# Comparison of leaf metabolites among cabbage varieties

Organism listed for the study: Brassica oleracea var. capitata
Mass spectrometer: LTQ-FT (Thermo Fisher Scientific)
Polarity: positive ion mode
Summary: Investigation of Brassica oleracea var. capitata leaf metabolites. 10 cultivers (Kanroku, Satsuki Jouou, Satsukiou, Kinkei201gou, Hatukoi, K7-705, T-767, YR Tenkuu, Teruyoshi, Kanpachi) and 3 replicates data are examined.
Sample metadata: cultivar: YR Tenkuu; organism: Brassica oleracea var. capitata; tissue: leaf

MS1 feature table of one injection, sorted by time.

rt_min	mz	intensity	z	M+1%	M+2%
51.73	570.458	2.3e4	-	-	-
51.73	811.401	1.8e4	-	-	-
51.73	311.995	1.5e4	-	-	-
51.73	608.268	1.5e4	-	-	-
51.76	1107.674	1.5e4	-	-	-
51.76	1295.367	1.4e4	-	-	-
51.76	1017.498	1.2e4	-	-	-
51.79	1142.660	2.0e4	-	-	-
51.79	1124.797	1.8e4	-	-	-
51.79	1043.656	8.2e3	-	-	-
51.82	641.269	1.7e4	-	-	-
51.82	609.238	1.6e4	-	-	-
51.85	309.997	3.9e4	-	-	-
51.85	644.592	2.5e4	-	-	-
51.88	643.588	3.6e4	-	-	-
51.88	777.233	1.5e4	-	-	-
51.88	667.606	1.5e4	-	-	-
51.88	1297.365	1.2e4	-	-	-
51.88	998.289	1.1e4	-	-	-
51.88	379.045	1.1e4	-	-	-
51.91	392.287	2.1e4	-	-	-
51.91	818.914	1.4e4	-	-	-
51.91	223.554	1.0e4	-	-	-
51.94	380.040	3.1e4	-	-	-
51.94	526.431	2.1e4	-	-	-
51.94	828.657	1.9e4	-	-	-
51.94	1286.170	1.4e4	1	117	-
51.94	556.173	1.3e4	-	-	-
51.94	810.455	1.2e4	2	60	-
51.94	810.939	9.9e3	-	-	-
51.97	796.594	2.0e4	-	-	-
51.97	359.749	1.3e4	-	-	-
51.97	1126.619	9.0e3	-	-	-
52.00	382.029	3.5e4	-	-	-
52.00	430.371	2.2e4	-	-	-
52.00	376.022	2.1e4	-	-	-
52.00	555.175	1.3e4	-	-	-
52.00	729.369	1.1e4	-	-	-
52.00	235.187	7.6e3	-	-	-
52.03	999.559	3.6e4	1	52	-
52.03	641.271	1.8e4	-	-	-
52.03	1296.366	1.6e4	-	-	-
52.08	539.624	2.1e4	-	-	-
52.08	1107.703	1.4e4	-	-	-
52.08	1123.825	8.5e3	-	-	-
52.11	309.997	3.1e4	-	-	-
52.11	768.311	1.3e4	-	-	-
52.11	999.290	1.1e4	-	-	-
52.14	391.274	1.5e4	-	-	-
52.14	628.170	1.2e4	-	-	-
52.14	1101.769	1.1e4	-	-	-
52.14	642.210	6.7e3	-	-	-
52.17	482.405	2.3e4	-	-	-
52.17	810.437	1.4e4	-	-	-
52.17	1279.711	1.4e4	1	110	-
52.17	266.232	1.0e4	-	-	-
52.17	1146.327	8.8e3	-	-	-
52.17	611.264	7.6e3	-	-	-
52.20	1015.501	3.1e4	1	73	-
52.20	1369.384	2.5e4	-	-	-
52.23	375.998	4.2e3	-	-	-
52.25	309.998	3.4e4	-	-	-
52.25	956.574	1.7e4	-	-	-
52.25	866.462	1.5e4	-	-	-
52.25	1140.700	9.9e3	-	-	-
52.28	1280.218	1.6e4	-	-	-
52.28	1060.681	1.3e4	-	-	-
52.28	1102.634	8.5e3	-	-	-
52.32	961.586	4.5e4	1	60	-
52.32	352.321	1.7e4	-	-	-
52.32	1147.329	1.4e4	-	-	-
52.35	308.000	4.0e4	-	-	-
52.35	469.400	1.4e4	-	-	-
52.35	925.271	1.4e4	-	-	-
52.35	377.049	9.6e3	-	-	-
52.38	1384.397	1.5e4	-	-	-
52.38	777.552	1.4e4	-	-	-
52.38	1119.655	1.2e4	-	-	-
52.38	438.378	1.1e4	-	-	-
52.38	1222.344	1.0e4	-	-	-
52.38	443.334	9.2e3	-	-	-
52.38	1083.604	6.4e3	-	-	-
52.41	1140.570	9.8e3	-	-	-
52.44	1495.746	1.4e4	-	-	-
52.44	716.229	1.3e4	-	-	-
52.44	1231.249	1.0e4	-	-	-
52.44	664.514	5.5e3	-	-	-
52.46	842.695	1.5e4	-	-	-
52.46	235.186	1.4e4	-	-	-
52.46	998.289	1.2e4	-	-	-
52.46	1120.659	7.3e3	-	-	-
52.49	776.233	2.0e4	-	-	-
52.49	1037.427	1.2e4	-	-	-
52.49	1148.329	1.1e4	-	-	-
52.49	1085.692	8.7e3	-	-	-
52.49	377.026	5.8e3	-	-	-
52.52	1014.499	3.8e4	-	-	-
52.52	399.308	5.8e3	-	-	-
52.55	1383.399	1.4e4	-	-	-
52.55	843.699	1.2e4	-	-	-
52.55	376.051	8.5e3	-	-	-
52.57	1107.674	1.8e4	-	-	-
52.57	1444.410	8.2e3	-	-	-
52.60	864.655	2.7e4	-	-	-
52.60	609.270	2.3e4	-	-	-
52.60	851.253	1.5e4	-	-	-
52.60	1231.750	1.2e4	2	99	-
52.60	1124.827	9.3e3	-	-	-
52.60	310.001	7.2e3	-	-	-
52.65	842.625	2.2e4	1	66	-
52.65	997.571	1.3e4	-	-	-
52.65	1385.401	1.1e4	-	-	-
52.65	1139.731	1.1e4	-	-	-
52.65	1121.733	9.2e3	-	-	-
52.65	609.316	8.9e3	-	-	-
52.68	308.000	3.6e4	-	-	-
52.68	844.679	2.9e4	-	-	-
52.68	726.343	2.6e4	-	-	-
52.68	391.284	1.3e4	-	-	-
52.68	842.715	8.6e3	-	-	-
52.68	611.266	6.3e3	-	-	-
52.71	1372.383	1.5e4	-	-	-
52.71	606.284	1.5e4	-	-	-
52.71	777.233	7.0e3	-	-	-
52.73	629.274	4.4e4	-	-	-
52.73	608.316	4.3e4	1	20	-
52.73	645.247	1.9e4	-	-	-
52.73	639.282	1.9e4	-	-	-
52.73	794.536	1.5e4	-	-	-
52.73	818.414	1.3e4	-	-	-
52.73	726.408	1.1e4	-	-	-
52.73	223.553	9.7e3	-	-	-
52.73	607.335	6.6e3	-	-	-
52.73	725.351	6.5e3	-	-	-
52.76	1217.575	1.9e4	-	-	-
52.76	1332.647	1.8e4	1	77	-
52.76	701.282	1.3e4	-	-	-
52.78	377.047	1.5e4	-	-	-
52.78	266.233	1.4e4	-	-	-
52.81	799.534	4.2e4	1	55	-
52.81	655.277	4.1e4	-	-	-
52.81	727.347	1.6e4	-	-	-
52.81	724.338	1.3e4	-	-	-
52.81	810.437	9.8e3	-	-	-
52.81	610.265	9.2e3	-	-	-
52.84	842.654	3.2e4	-	-	-
52.84	1385.826	2.5e4	1	71	-
52.84	1124.538	2.3e4	-	-	-
52.84	607.241	2.1e4	-	-	-
52.84	1220.346	1.3e4	-	-	-
52.84	630.277	1.2e4	-	-	-
52.86	1133.744	1.3e4	-	-	-
52.86	924.272	1.2e4	-	-	-
52.86	1272.859	1.1e4	-	-	-
52.86	794.561	1.0e4	-	-	-
52.86	1102.781	6.9e3	-	-	-
52.89	430.371	1.8e4	-	-	-
52.89	727.302	8.5e3	-	-	-
52.92	1370.385	2.2e4	-	-	-
52.92	1123.792	1.5e4	-	-	-
52.92	640.286	1.4e4	-	-	-
52.92	815.509	1.4e4	-	-	-
52.92	311.995	1.1e4	-	-	-
52.94	308.000	4.1e4	-	-	-
52.94	540.947	2.5e4	-	-	-
52.97	1106.671	3.6e4	-	-	-
52.97	235.165	3.6e4	-	-	-
52.97	742.356	1.5e4	-	-	-
52.97	1083.656	8.4e3	-	-	-
52.97	795.565	7.9e3	-	-	-
53.00	1035.428	2.1e4	-	-	-
53.00	1121.641	1.9e4	-	-	-
53.00	379.044	1.2e4	-	-	-
53.00	497.112	9.4e3	-	-	-
53.00	1124.511	7.8e3	-	-	-
53.02	1231.253	1.7e4	-	-	-
53.02	729.370	1.6e4	-	-	-
53.02	1037.426	9.7e3	-	-	-
53.05	1124.757	3.6e4	-	-	-
53.05	703.213	1.8e4	-	-	-
53.05	1373.375	8.9e3	-	-	-
53.10	865.658	1.7e4	-	-	-
53.13	792.444	7.9e3	-	-	-
53.13	1126.605	5.6e3	-	-	-
53.15	1125.763	1.6e4	-	-	-
53.15	1140.700	6.4e3	-	-	-
53.23	308.000	3.8e4	-	-	-
53.23	1036.430	1.4e4	-	-	-
53.23	555.175	1.4e4	-	-	-
53.23	1119.654	1.1e4	-	-	-
53.26	495.114	4.3e4	-	-	-
53.26	646.504	1.6e4	-	-	-
53.26	379.028	1.1e4	-	-	-
53.28	1371.382	2.2e4	-	-	-
53.28	628.499	1.5e4	-	-	-
53.28	1231.749	1.4e4	-	-	-
53.28	924.272	1.3e4	-	-	-
53.28	223.552	9.1e3	-	-	-
53.28	391.284	8.2e3	-	-	-
53.31	811.902	8.5e3	-	-	-
53.33	309.997	2.9e4	-	-	-
53.33	377.037	2.3e4	-	-	-
53.33	727.395	1.6e4	-	-	-
53.33	816.639	1.5e4	-	-	-
53.33	852.249	1.1e4	-	-	-
53.38	1372.382	1.7e4	-	-	-
53.38	1060.682	1.3e4	-	-	-
53.38	266.232	1.2e4	-	-	-
53.38	726.407	1.2e4	-	-	-
53.41	796.592	1.4e4	-	-	-
53.41	1126.621	1.0e4	-	-	-
53.43	497.111	1.3e4	-	-	-
53.43	925.272	1.1e4	-	-	-
53.43	236.168	9.7e3	-	-	-
53.46	727.348	2.4e4	-	-	-
53.46	1121.737	1.4e4	-	-	-
53.46	307.994	5.0e3	-	-	-
53.48	430.371	3.1e4	-	-	-
53.48	1125.540	9.1e3	-	-	-
53.51	397.383	2.2e4	-	-	-
53.51	376.022	2.2e4	-	-	-
53.51	378.018	2.1e4	-	-	-
53.51	1123.506	1.2e4	-	-	-
53.53	539.628	1.6e4	-	-	-
53.53	269.814	1.2e4	-	-	-
53.53	1037.426	9.7e3	-	-	-
53.53	1121.725	6.1e3	-	-	-
53.56	609.269	3.6e4	-	-	-
53.56	1495.739	1.9e4	-	-	-
53.56	359.750	1.4e4	-	-	-
53.56	1101.611	9.1e3	-	-	-
53.58	381.035	4.4e4	-	-	-
53.58	493.117	4.2e4	1	30	98
53.58	1221.346	1.0e4	-	-	-
53.58	1083.613	7.7e3	-	-	-
53.61	630.192	1.2e4	-	-	-
53.63	817.660	3.2e4	-	-	-
53.63	726.299	2.8e4	1	35	-
53.63	378.018	1.6e4	-	-	-
53.63	1140.579	1.2e4	-	-	-
53.66	308.000	3.9e4	-	-	-
53.66	838.639	1.6e4	-	-	-
53.69	1104.699	6.7e3	-	-	-
53.71	1296.365	1.3e4	-	-	-
53.71	1382.401	1.3e4	1	92	-
53.71	379.029	1.0e4	-	-	-
53.71	235.187	8.0e3	-	-	-
53.71	1139.736	7.8e3	-	-	-
53.71	1123.826	7.4e3	-	-	-
53.74	381.035	4.1e4	-	-	-
53.74	382.029	3.0e4	-	-	-
53.74	1218.777	2.0e4	-	-	-
53.76	1028.516	1.1e4	-	-	-
53.76	236.168	9.2e3	-	-	-
53.76	1085.696	6.4e3	-	-	-
53.79	1294.367	1.4e4	-	-	-
53.79	924.272	1.2e4	-	-	-
53.79	215.850	1.2e4	-	-	-
53.79	728.333	1.1e4	-	-	-
53.81	610.296	1.5e4	-	-	-
53.81	352.259	1.1e4	-	-	-
53.81	235.186	1.1e4	-	-	-
53.84	382.029	2.8e4	-	-	-
53.84	818.915	1.0e4	-	-	-
53.86	666.603	3.5e4	-	-	-
53.86	645.470	1.4e4	-	-	-
53.86	496.118	9.9e3	-	-	-
53.89	1127.692	1.5e4	-	-	-
53.89	1295.367	1.2e4	-	-	-
53.91	704.210	1.2e4	-	-	-
53.91	377.047	1.1e4	-	-	-
53.94	640.515	1.9e4	-	-	-
53.94	257.147	1.4e4	-	-	-
53.94	1036.430	1.4e4	-	-	-
53.94	1148.328	8.3e3	-	-	-
53.94	1072.310	5.9e3	-	-	-
53.99	1286.172	1.4e4	-	-	-
53.99	1123.508	1.3e4	-	-	-
53.99	610.306	1.0e4	-	-	-
54.02	309.997	3.1e4	-	-	-
54.02	742.355	1.2e4	-	-	-
54.02	376.051	1.1e4	-	-	-
54.02	1288.174	1.0e4	-	-	-
54.07	1123.793	1.7e4	-	-	-
54.07	1139.580	1.5e4	1	75	-
54.07	378.018	1.3e4	-	-	-
54.09	609.238	1.3e4	-	-	-
54.09	810.955	8.2e3	-	-	-
54.09	391.284	6.8e3	-	-	-
54.12	541.281	1.9e4	-	-	-
54.12	266.233	1.6e4	-	-	-
54.12	852.248	1.1e4	-	-	-
54.12	1124.510	7.5e3	-	-	-
54.12	1107.707	7.3e3	-	-	-
54.12	381.041	6.0e3	-	-	-
54.15	397.383	1.8e4	-	-	-
54.15	716.552	1.3e4	-	-	-
54.15	235.185	1.2e4	-	-	-
54.15	1101.633	8.7e3	-	-	-
54.15	728.335	7.1e3	-	-	-
54.15	628.173	5.2e3	-	-	-
54.17	1384.401	1.3e4	-	-	-
54.17	998.290	1.0e4	-	-	-
54.17	380.016	4.7e3	-	-	-
54.20	726.343	2.9e4	-	-	-
54.20	539.622	1.4e4	-	-	-
54.20	269.808	1.3e4	-	-	-
54.23	850.252	2.1e4	-	-	-
54.23	540.447	1.8e4	-	-	-
54.23	1219.780	1.7e4	-	-	-
54.25	309.997	3.2e4	1	17	-
54.28	810.939	1.0e4	-	-	-
54.28	1043.656	9.8e3	-	-	-
54.30	1141.579	6.3e3	-	-	-
54.36	308.000	3.7e4	-	-	-
54.36	1123.535	3.4e4	1	64	-
54.36	717.571	1.3e4	-	-	-
54.36	866.461	9.0e3	-	-	-
54.36	1373.378	8.0e3	-	-	-
54.39	766.582	9.7e3	-	-	-
54.39	381.027	5.2e3	-	-	-
54.42	888.582	1.1e4	-	-	-
54.45	1124.795	1.4e4	-	-	-
54.45	588.470	1.1e4	-	-	-
54.47	716.568	2.9e4	-	-	-
54.47	766.508	2.5e4	1	61	-
54.47	1357.793	2.1e4	1	88	60
54.47	926.585	2.0e4	-	-	-
54.47	1184.673	1.3e4	2	132	-
54.47	496.421	1.3e4	-	-	-
54.47	539.626	1.3e4	-	-	-
54.47	767.535	1.2e4	-	-	-
54.47	282.273	1.2e4	-	-	-
54.47	777.234	1.1e4	-	-	-
54.47	1125.546	8.7e3	-	-	-
54.47	771.466	8.2e3	-	-	-
54.50	866.599	1.3e4	-	-	-
54.53	587.467	2.7e4	-	-	-
54.53	628.499	2.0e4	-	-	-
54.53	780.564	1.5e4	-	-	-
54.53	1123.825	1.2e4	-	-	-
54.53	787.477	1.2e4	-	-	-
54.53	630.191	1.0e4	-	-	-
54.53	1140.621	8.6e3	-	-	-
54.59	308.000	3.6e4	-	-	-
54.59	728.334	8.0e3	-	-	-
54.59	381.030	5.9e3	-	-	-
54.62	766.532	2.4e4	-	-	-
54.62	1368.384	2.2e4	-	-	-
54.62	266.232	1.7e4	-	-	-
54.62	766.565	1.4e4	-	-	-
54.62	1029.516	9.9e3	-	-	-
54.62	1385.398	8.9e3	-	-	-
54.68	311.001	9.4e3	-	-	-
54.71	729.368	9.7e3	-	-	-
54.74	866.461	9.0e3	-	-	-
54.77	309.997	3.0e4	-	-	-
54.77	584.473	1.8e4	-	-	-
54.77	266.232	1.6e4	-	-	-
54.77	378.018	1.5e4	-	-	-
54.77	777.233	1.1e4	-	-	-
54.77	1123.505	1.1e4	-	-	-
54.77	1146.328	8.2e3	-	-	-
54.80	308.000	4.0e4	-	-	-
54.80	382.029	3.3e4	-	-	-
54.80	1383.400	7.5e3	-	-	-
54.83	1133.746	1.3e4	-	-	-
54.83	1101.633	8.9e3	-	-	-
54.83	865.657	8.1e3	-	-	-
54.83	494.120	5.6e3	-	-	-
54.86	235.166	3.1e4	-	-	-
54.86	379.045	1.1e4	-	-	-
54.86	377.047	9.4e3	-	-	-
54.88	925.272	1.1e4	-	-	-
54.88	842.626	8.5e3	-	-	-
54.91	1382.395	1.5e4	-	-	-
54.91	540.447	1.2e4	-	-	-
54.91	1118.656	9.4e3	-	-	-
54.91	223.550	8.4e3	-	-	-
54.94	844.690	1.6e4	-	-	-
54.94	1295.366	1.6e4	-	-	-
54.94	851.252	1.3e4	-	-	-
54.94	1101.605	7.5e3	-	-	-
55.03	376.021	2.7e4	-	-	-
55.03	311.993	2.2e4	-	-	-
55.03	379.028	1.6e4	-	-	-
55.03	539.610	1.2e4	-	-	-
55.06	641.271	3.6e4	-	-	-
55.06	379.034	3.5e4	-	-	-
55.06	556.607	2.5e4	3	94	-
55.06	1102.621	2.3e4	-	-	-
55.06	359.748	2.3e4	-	-	-
55.06	223.552	8.6e3	-	-	-
55.09	545.944	3.4e4	-	-	-
55.09	378.018	2.2e4	-	-	-
55.09	1080.222	1.6e4	-	-	-
55.09	818.898	9.0e3	-	-	-
55.14	1081.224	2.0e4	-	-	-
55.14	1123.719	1.8e4	-	-	-
55.17	1362.267	3.8e4	-	-	-
